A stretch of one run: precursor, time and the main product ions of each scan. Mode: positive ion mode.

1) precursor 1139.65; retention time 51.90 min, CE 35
1. 879.32 10
2. 914.53 11
3. 1010.69 43
4. 1053.57 30
5. 1081.57 999
6. 1082.61 17
7. 1111.72 29
8. 1121.64 385

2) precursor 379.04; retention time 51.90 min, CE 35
1. 309.97 308
2. 311.02 999

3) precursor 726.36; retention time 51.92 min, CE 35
1. 206.33 91
2. 353.43 235
3. 381.19 132
4. 382.28 130
5. 397.41 113
6. 418.27 111
7. 435.23 175
8. 479.48 108
9. 480.98 100
10. 513.95 164
11. 523.20 91
12. 557.51 88
13. 608.93 177
14. 609.59 101
15. 613.19 999
16. 614.38 504
17. 615.85 111
18. 638.73 93
19. 640.28 287
20. 655.09 197
21. 658.31 92
22. 675.25 82
23. 679.48 154
24. 689.42 90
25. 707.28 631
26. 708.34 280
27. 708.95 213
28. 709.93 113

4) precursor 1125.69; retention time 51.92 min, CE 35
1. 863.68 11
2. 864.55 18
3. 899.55 14
4. 994.82 13
5. 995.65 54
6. 996.57 51
7. 1038.60 29
8. 1039.64 38
9. 1062.80 11
10. 1063.67 12
11. 1066.62 800
12. 1067.63 999
13. 1068.76 14
14. 1096.56 34
15. 1097.59 26
16. 1106.60 175
17. 1107.65 235

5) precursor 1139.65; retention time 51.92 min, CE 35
1. 879.41 11
2. 1010.61 36
3. 1053.56 23
4. 1081.56 999
5. 1082.54 22
6. 1111.72 21
7. 1121.58 389

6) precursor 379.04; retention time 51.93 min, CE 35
1. 310.04 374
2. 310.98 999

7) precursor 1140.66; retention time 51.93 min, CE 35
1. 880.60 12
2. 914.67 12
3. 915.57 14
4. 1010.55 41
5. 1011.63 32
6. 1053.59 20
7. 1054.52 33
8. 1081.57 849
9. 1082.62 999
10. 1083.64 10
11. 1111.57 32
12. 1112.65 24
13. 1121.64 321
14. 1122.63 431

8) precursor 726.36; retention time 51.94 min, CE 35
1. 219.24 38
2. 302.21 35
3. 311.58 43
4. 417.45 56
5. 447.05 42
6. 469.35 205
7. 473.50 35
8. 494.58 56
9. 513.14 51
10. 514.60 32
11. 525.25 43
12. 550.47 57
13. 596.06 178
14. 596.70 347
15. 597.35 62
16. 609.39 411
17. 613.41 999
18. 614.38 305
19. 622.28 56
20. 628.55 113
21. 655.34 53
22. 664.55 38
23. 677.27 103
24. 683.44 54
25. 693.99 52
26. 697.66 56
27. 707.32 655
28. 708.46 379

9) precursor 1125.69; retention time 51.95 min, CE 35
1. 864.54 26
2. 865.50 14
3. 899.65 12
4. 900.65 10
5. 949.78 14
6. 994.45 11
7. 995.56 94
8. 996.59 45
9. 1038.71 30
10. 1039.63 31
11. 1062.68 15
12. 1063.71 16
13. 1066.59 999
14. 1067.61 873
15. 1068.53 12
16. 1096.64 39
17. 1097.72 33
18. 1106.59 212
19. 1107.67 250

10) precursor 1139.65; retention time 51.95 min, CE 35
1. 914.48 17
2. 1010.54 32
3. 1053.65 25
4. 1081.56 999
5. 1082.63 12
6. 1111.57 24
7. 1121.62 397

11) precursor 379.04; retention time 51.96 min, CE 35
1. 310.00 302
2. 311.00 999

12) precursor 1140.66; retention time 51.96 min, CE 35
1. 914.56 10
2. 1010.53 34
3. 1011.58 45
4. 1053.53 27
5. 1054.71 42
6. 1081.61 866
7. 1082.60 999
8. 1083.38 17
9. 1111.57 18
10. 1112.65 29
11. 1121.61 329
12. 1122.61 426

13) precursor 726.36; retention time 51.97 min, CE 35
1. 309.18 58
2. 316.98 72
3. 467.43 70
4. 470.38 102
5. 483.33 48
6. 497.48 131
7. 498.30 307
8. 513.56 67
9. 516.42 164
10. 564.54 81
11. 593.43 107
12. 596.37 596
13. 608.39 66
14. 609.39 368
15. 611.15 92
16. 612.42 46
17. 613.54 999
18. 621.37 103
19. 622.51 60
20. 626.82 86
21. 627.57 89
22. 634.42 62
23. 677.43 47
24. 681.44 144
25. 694.98 68
26. 707.58 385
27. 708.38 487
28. 709.35 45

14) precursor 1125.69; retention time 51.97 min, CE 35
1. 864.51 22
2. 865.43 13
3. 882.61 12
4. 899.57 19
5. 949.67 12
6. 994.72 16
7. 995.62 74
8. 996.57 45
9. 1038.59 37
10. 1039.68 29
11. 1062.80 17
12. 1063.68 12
13. 1065.97 180
14. 1066.68 999
15. 1067.63 692
16. 1068.57 10
17. 1096.71 46
18. 1097.74 29
19. 1106.63 265
20. 1107.64 191

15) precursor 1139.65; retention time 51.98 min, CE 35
1. 914.51 15
2. 1010.43 44
3. 1053.54 24
4. 1077.58 10
5. 1081.57 999
6. 1082.46 15
7. 1111.57 24
8. 1121.62 368

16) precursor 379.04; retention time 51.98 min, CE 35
1. 309.98 328
2. 310.96 999

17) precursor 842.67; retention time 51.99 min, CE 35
1. 341.15 13
2. 405.58 24
3. 432.56 12
4. 553.43 17
5. 579.05 44
6. 587.53 10
7. 662.48 166
8. 679.89 65
9. 680.53 999
10. 686.20 18
11. 730.71 20
12. 767.60 17
13. 781.46 20
14. 818.50 22
15. 824.04 80
16. 824.76 43

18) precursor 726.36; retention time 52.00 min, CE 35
1. 235.06 145
2. 359.10 61
3. 368.19 66
4. 375.49 70
5. 401.41 104
6. 404.35 236
7. 446.91 174
8. 449.34 101
9. 452.36 113
10. 471.17 113
11. 499.52 218
12. 503.40 104
13. 514.22 188
14. 541.17 111
15. 573.40 149
16. 578.03 61
17. 596.69 191
18. 609.47 53
19. 613.28 999
20. 614.42 464
21. 627.65 199
22. 639.21 55
23. 655.49 55
24. 668.26 123
25. 680.50 149
26. 698.59 177
27. 707.36 931
28. 708.44 229

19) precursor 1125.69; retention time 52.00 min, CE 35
1. 864.46 18
2. 865.60 19
3. 899.51 19
4. 900.63 13
5. 949.62 13
6. 950.64 11
7. 994.77 18
8. 995.62 67
9. 996.58 57
10. 1038.61 32
11. 1039.78 37
12. 1062.76 13
13. 1063.67 19
14. 1065.89 105
15. 1066.70 999
16. 1067.64 893
17. 1096.65 37
18. 1097.72 33
19. 1106.61 226
20. 1107.65 242

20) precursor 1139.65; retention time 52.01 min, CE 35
1. 914.45 12
2. 1010.62 41
3. 1053.70 27
4. 1081.53 999
5. 1082.62 20
6. 1111.51 22
7. 1121.58 378
8. 1122.59 10

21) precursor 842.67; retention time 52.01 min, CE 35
1. 307.17 16
2. 311.41 17
3. 351.55 12
4. 598.52 12
5. 601.42 13
6. 615.52 29
7. 662.62 72
8. 679.85 83
9. 680.53 999
10. 689.40 12
11. 696.61 13
12. 697.66 11
13. 702.91 24
14. 729.82 14
15. 736.92 11
16. 745.85 23
17. 752.91 15
18. 756.11 19
19. 782.51 12
20. 806.44 19
21. 809.55 12
22. 822.92 19
23. 823.77 19
24. 824.59 48
25. 825.58 36

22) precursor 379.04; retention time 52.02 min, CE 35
1. 309.99 319
2. 310.96 999

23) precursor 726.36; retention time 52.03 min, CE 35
1. 301.11 60
2. 304.17 180
3. 311.39 63
4. 324.30 99
5. 339.49 66
6. 368.35 65
7. 371.49 95
8. 397.45 94
9. 431.29 59
10. 434.20 235
11. 469.16 61
12. 556.08 118
13. 596.61 158
14. 601.43 60
15. 609.49 53
16. 612.32 143
17. 613.43 999
18. 614.63 226
19. 623.05 59
20. 647.45 94
21. 654.48 238
22. 667.10 60
23. 679.91 58
24. 689.30 162
25. 695.30 91
26. 698.40 56
27. 707.34 816
28. 708.10 122

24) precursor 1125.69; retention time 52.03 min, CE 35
1. 864.46 19
2. 865.57 17
3. 899.59 11
4. 900.58 11
5. 995.01 16
6. 995.69 31
7. 996.64 58
8. 1038.59 24
9. 1039.64 34
10. 1063.67 22
11. 1066.61 591
12. 1067.60 999
13. 1068.35 13
14. 1096.72 16
15. 1097.69 35
16. 1106.62 113
17. 1107.68 284

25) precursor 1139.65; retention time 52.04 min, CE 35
1. 879.45 11
2. 914.57 14
3. 1010.54 40
4. 1053.69 27
5. 1081.55 999
6. 1082.47 16
7. 1111.75 29
8. 1121.61 398

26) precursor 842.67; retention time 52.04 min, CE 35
1. 503.48 11
2. 520.35 18
3. 639.13 14
4. 662.49 81
5. 680.42 999
6. 681.29 18
7. 749.58 14
8. 777.94 21
9. 799.29 10
10. 802.15 23
11. 809.85 16
12. 824.59 75

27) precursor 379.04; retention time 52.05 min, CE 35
1. 310.01 322
2. 310.99 999

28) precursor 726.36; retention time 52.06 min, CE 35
1. 361.36 79
2. 368.60 51
3. 369.35 78
4. 421.32 95
5. 433.32 57
6. 478.47 82
7. 509.25 113
8. 514.43 55
9. 531.46 83
10. 551.01 73
11. 557.83 75
12. 595.42 176
13. 596.46 82
14. 597.37 157
15. 609.43 172
16. 613.29 999
17. 614.46 74
18. 617.47 79
19. 627.38 122
20. 631.23 74
21. 679.77 50
22. 681.02 42
23. 689.13 129
24. 692.21 44
25. 693.68 138
26. 707.56 450
27. 708.50 90
28. 710.42 50

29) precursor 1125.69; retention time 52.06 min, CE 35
1. 864.52 27
2. 865.52 15
3. 899.55 18
4. 900.72 12
5. 994.92 19
6. 995.62 62
7. 996.68 67
8. 1023.67 11
9. 1038.62 38
10. 1039.61 39
11. 1062.59 11
12. 1063.61 20
13. 1066.06 196
14. 1066.70 777
15. 1067.64 999
16. 1096.58 31
17. 1097.67 35
18. 1106.04 13
19. 1106.70 212
20. 1107.67 234

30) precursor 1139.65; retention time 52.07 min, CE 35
1. 914.63 13
2. 1010.47 43
3. 1053.54 37
4. 1081.58 999
5. 1082.68 19
6. 1111.56 26
7. 1121.59 376

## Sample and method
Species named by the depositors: Brassica oleracea var. capitata
Instrument: LTQ-FT (Thermo Fisher Scientific)
Run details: tissue: leaf; organism: Brassica oleracea var. capitata; treatment: 6t compost; cultivar: YR Seisyun
Data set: Effect of compost for cabbage metabolites
Repository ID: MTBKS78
